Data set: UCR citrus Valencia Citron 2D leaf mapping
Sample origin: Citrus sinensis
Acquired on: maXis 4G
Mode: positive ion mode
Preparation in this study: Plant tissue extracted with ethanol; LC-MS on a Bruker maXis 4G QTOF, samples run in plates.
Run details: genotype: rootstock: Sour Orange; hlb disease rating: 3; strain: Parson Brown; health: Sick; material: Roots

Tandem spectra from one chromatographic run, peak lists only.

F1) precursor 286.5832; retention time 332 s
[275.075, 100],[266.069, 43],[229.086, 29],
[257.064, 26],[213.054, 8],[211.078, 8],
[161.040, 8],[230.090, 7],[266.022, 7],
[124.034, 5],[175.035, 5],[263.051, 5],
[273.069, 5],[274.999, 5],[267.107, 5],
[254.092, 4],[270.921, 4],[266.276, 4],
[183.083, 4],[187.035, 4],[220.935, 4],
[90.976, 3]

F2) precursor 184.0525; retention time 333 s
[161.035, 100],[170.042, 97],[182.054, 55],
[173.043, 50],[179.043, 44],[133.040, 42],
[159.969, 35],[152.029, 32],[133.981, 30],
[128.061, 24],[113.968, 23],[143.023, 23],
[161.975, 21],[179.079, 21],[97.971, 20],
[141.959, 19],[161.009, 17],[134.089, 16],
[142.043, 14],[169.020, 13],[127.984, 13],
[162.022, 13]

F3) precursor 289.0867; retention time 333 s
[275.076, 100],[266.072, 80],[229.085, 59],
[251.070, 32],[257.067, 29],[276.079, 15],
[287.083, 13],[159.045, 12],[285.048, 12],
[175.039, 11],[211.072, 11],[248.056, 10],
[170.040, 9],[161.033, 8],[153.072, 7],
[251.035, 7],[139.054, 7],[258.077, 7],
[124.036, 6],[189.053, 6],[215.068, 6],
[230.082, 6]

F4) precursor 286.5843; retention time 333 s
[275.076, 100],[266.072, 42],[229.087, 19],
[230.081, 16],[285.044, 16],[211.079, 10],
[257.063, 10],[273.062, 10],[283.091, 7],
[201.026, 6],[258.066, 6],[231.079, 6],
[247.090, 6],[215.027, 6],[278.077, 6],
[284.083, 6],[186.066, 5],[138.062, 5],
[161.038, 5],[244.060, 5],[257.029, 5],
[262.981, 5]

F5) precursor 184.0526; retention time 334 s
[170.041, 100],[161.036, 61],[179.048, 36],
[152.027, 22],[184.054, 20],[182.058, 18],
[177.989, 11],[129.029, 8],[180.049, 7],
[162.041, 7],[156.075, 6],[141.957, 6],
[143.994, 6],[115.981, 6],[181.015, 6],
[122.095, 6],[147.039, 6],[154.123, 5],
[168.057, 5],[169.947, 5],[128.059, 5],
[159.968, 5]

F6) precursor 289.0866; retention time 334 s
[275.075, 100],[266.071, 62],[229.086, 32],
[251.070, 30],[257.063, 25],[230.088, 9],
[285.046, 9],[278.067, 8],[220.935, 7],
[257.303, 7],[287.081, 7],[177.051, 7],
[269.079, 7],[273.062, 7],[128.064, 6],
[275.032, 6],[217.083, 6],[274.071, 5],
[248.069, 5],[211.063, 5],[267.227, 5],
[187.040, 5]

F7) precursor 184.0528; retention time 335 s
[161.037, 100],[170.042, 75],[179.047, 58],
[182.052, 27],[159.972, 13],[141.961, 12],
[152.032, 12],[184.056, 12],[172.211, 11],
[133.978, 10],[133.027, 10],[142.984, 9],
[173.046, 9],[164.038, 8],[159.040, 7],
[180.044, 7],[168.054, 6],[181.035, 6],
[174.975, 6],[141.015, 5],[170.215, 5],
[172.787, 5]

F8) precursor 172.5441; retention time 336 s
[150.013, 100],[161.036, 20],[126.999, 13],
[138.956, 13],[149.867, 12],[170.043, 11],
[147.043, 11],[119.048, 10],[133.041, 10],
[122.020, 9],[84.957, 9],[130.006, 9],
[113.960, 8],[143.995, 7],[125.983, 6],
[131.948, 6],[131.966, 6]

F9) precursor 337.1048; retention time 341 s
[337.104, 100],[294.927, 14],[187.102, 7],
[335.125, 7],[199.046, 6],[305.002, 5],
[161.137, 5],[189.056, 5],[260.916, 5],
[188.160, 5],[207.067, 5],[216.016, 5],
[177.015, 5],[312.134, 5],[308.892, 4],
[219.158, 4],[235.171, 4],[274.855, 4],
[276.897, 3],[319.051, 3],[164.036, 3],
[256.100, 3]

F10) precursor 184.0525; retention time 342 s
[170.040, 100],[105.035, 48],[141.957, 33],
[179.049, 31],[182.051, 30],[161.036, 27],
[159.970, 17],[175.041, 16],[131.973, 15],
[141.068, 12],[152.163, 10],[152.200, 9],
[115.982, 9],[184.049, 9],[181.019, 8],
[153.052, 8],[144.025, 7],[152.033, 7],
[174.973, 7],[177.043, 7],[156.976, 7],
[97.968, 6]

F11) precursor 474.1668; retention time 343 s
[246.089, 100],[251.065, 30],[229.083, 25],
[269.078, 18],[252.066, 14],[247.091, 14],
[371.112, 11],[360.111, 10],[177.038, 7],
[472.161, 7],[243.098, 7],[368.831, 6],
[303.051, 5],[380.103, 5],[389.395, 5],
[275.078, 5],[211.067, 5],[406.866, 5],
[203.067, 4],[348.992, 4],[445.842, 4],
[221.031, 4]

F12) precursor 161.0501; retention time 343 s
[105.033, 100],[142.968, 53],[113.965, 52],
[159.057, 50],[92.986, 41],[118.975, 36],
[141.018, 33],[151.026, 27],[132.965, 19]

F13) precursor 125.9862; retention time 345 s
[84.960, 100],[102.971, 18],[116.972, 13],
[125.986, 9],[85.960, 7]

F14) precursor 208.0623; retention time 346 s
[185.047, 100],[194.052, 47],[208.064, 23],
[176.044, 16],[143.997, 15],[125.099, 14],
[200.048, 11],[147.018, 9],[199.066, 8],
[185.006, 8],[169.031, 8],[198.228, 7],
[196.778, 7],[203.037, 7],[128.061, 7],
[136.121, 7],[182.073, 7],[200.242, 7],
[192.202, 6],[196.987, 6],[146.962, 6],
[167.033, 6]

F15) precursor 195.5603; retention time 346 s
[170.040, 100],[182.054, 69],[179.043, 68],
[193.060, 48],[184.053, 43],[152.031, 42],
[161.037, 35],[155.089, 22],[170.217, 20],
[152.063, 17],[181.038, 15],[174.971, 15],
[128.063, 14],[142.042, 14],[157.014, 12],
[163.094, 12],[133.053, 11],[134.061, 10],
[185.054, 10],[149.964, 10],[189.051, 9],
[141.033, 8]

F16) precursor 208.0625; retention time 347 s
[185.048, 100],[194.052, 71],[208.064, 47],
[197.055, 14],[144.000, 13],[158.033, 10],
[176.042, 10],[206.061, 8],[157.032, 8],
[125.988, 7],[170.031, 7],[196.814, 7],
[200.159, 7],[179.027, 6],[185.092, 6],
[143.030, 6],[143.006, 6],[174.843, 6],
[199.022, 6],[169.034, 5],[186.855, 5],
[188.053, 5]

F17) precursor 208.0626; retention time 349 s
[185.047, 100],[194.053, 79],[208.066, 72],
[143.996, 19],[199.055, 16],[128.059, 13],
[184.972, 11],[158.028, 10],[195.044, 9],
[179.038, 9],[175.994, 9],[182.076, 8],
[136.993, 8],[155.084, 8],[185.092, 7],
[164.014, 7],[161.014, 7],[205.018, 7],
[166.022, 7],[194.027, 7],[152.022, 6],
[194.007, 6]

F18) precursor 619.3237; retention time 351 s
[361.234, 100],[362.237, 16],[259.169, 15],
[281.079, 13],[299.089, 4],[204.937, 4],
[282.088, 4],[125.057, 3],[403.106, 3],
[392.218, 3],[425.938, 2],[213.131, 2],
[267.064, 2],[393.069, 2],[565.314, 2],
[474.688, 2],[145.814, 2],[241.795, 2],
[401.121, 2],[273.059, 2],[402.260, 2],
[440.371, 2]

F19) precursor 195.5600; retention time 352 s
[193.057, 100],[170.041, 80],[182.050, 58],
[184.053, 22],[161.038, 21],[179.048, 20],
[172.066, 19],[152.029, 18],[156.967, 16],
[135.039, 15],[173.046, 15],[171.947, 13],
[174.054, 13],[174.974, 13],[176.969, 8],
[167.071, 7],[136.045, 7],[133.087, 7],
[165.007, 6],[139.099, 6],[181.078, 6],
[170.184, 5]

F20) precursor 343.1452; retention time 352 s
[222.093, 100],[221.107, 61],[343.141, 59],
[119.049, 42],[105.033, 31],[223.097, 11],
[341.119, 8],[221.079, 7],[336.086, 7],
[229.083, 7],[207.126, 6],[174.799, 6],
[76.893, 6],[189.019, 5],[309.033, 5],
[314.209, 5],[106.034, 5],[281.936, 5],
[162.993, 5],[337.181, 5],[284.960, 5],
[118.068, 5]

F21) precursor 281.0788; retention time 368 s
[281.078, 100],[248.127, 1]

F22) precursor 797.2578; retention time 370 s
[281.078, 100],[539.167, 37],[299.089, 28],
[282.082, 16],[540.169, 10],[300.092, 5],
[322.105, 3],[536.167, 3]

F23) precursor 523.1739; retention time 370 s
[265.083, 100],[281.078, 26],[266.087, 20],
[299.089, 6],[296.083, 5],[282.079, 4],
[272.055, 3],[260.102, 3],[287.069, 3],
[416.120, 3],[267.090, 2],[283.094, 2]

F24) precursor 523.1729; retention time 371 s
[265.084, 100],[281.080, 17],[266.085, 14],
[299.085, 6],[282.081, 3],[498.494, 3],
[272.055, 3],[521.149, 3],[507.498, 2]

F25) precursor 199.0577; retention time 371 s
[174.970, 100],[185.044, 74],[176.041, 62],
[192.983, 49],[176.983, 30],[114.971, 22],
[144.057, 19],[147.054, 19],[176.009, 19],
[163.031, 16],[156.962, 16],[154.175, 15],
[166.077, 15],[195.980, 15],[153.065, 14],
[162.044, 13],[105.030, 12],[193.980, 11],
[106.996, 11],[172.091, 11],[119.086, 11],
[158.002, 11]

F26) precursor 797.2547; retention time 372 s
[281.077, 100],[299.089, 35],[282.083, 26],
[539.168, 20],[601.269, 14],[540.175, 14],
[281.035, 13],[573.244, 10],[300.095, 10],
[539.101, 10],[640.347, 9],[265.091, 9],
[291.850, 9],[326.133, 9],[343.006, 9],
[322.107, 8],[448.306, 8],[670.210, 8],
[465.698, 8],[479.171, 8],[515.468, 8],
[163.153, 8]

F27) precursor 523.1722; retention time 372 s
[265.083, 100],[281.086, 17],[266.089, 15],
[279.064, 14],[299.089, 11],[498.498, 11],
[244.061, 11],[521.155, 11],[507.490, 9],
[267.096, 8],[281.061, 8],[484.028, 7],
[280.068, 6],[335.793, 6],[523.166, 6],
[116.984, 5],[319.946, 5],[335.247, 5],
[389.848, 5],[396.056, 5],[508.012, 5],
[521.255, 5]

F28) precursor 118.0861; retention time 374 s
[118.086, 100],[104.035, 11]

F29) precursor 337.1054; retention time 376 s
[337.103, 100],[294.929, 12],[147.117, 11],
[312.930, 11],[287.077, 10],[304.942, 10],
[305.079, 10],[270.914, 9],[159.121, 9],
[101.064, 9],[296.075, 8],[325.026, 8],
[330.901, 8],[263.875, 8],[279.861, 8],
[286.814, 8],[218.160, 7],[280.107, 7],
[217.975, 7],[249.944, 7],[309.926, 7],
[284.123, 7]

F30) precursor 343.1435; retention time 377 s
[222.091, 100],[105.033, 71],[224.106, 58],
[119.050, 54],[221.107, 35],[343.144, 30],
[223.097, 11],[91.054, 7],[106.036, 6],
[118.065, 5],[122.059, 4],[120.055, 4],
[194.098, 3],[225.106, 2],[245.091, 2],
[197.011, 2],[222.041, 2]
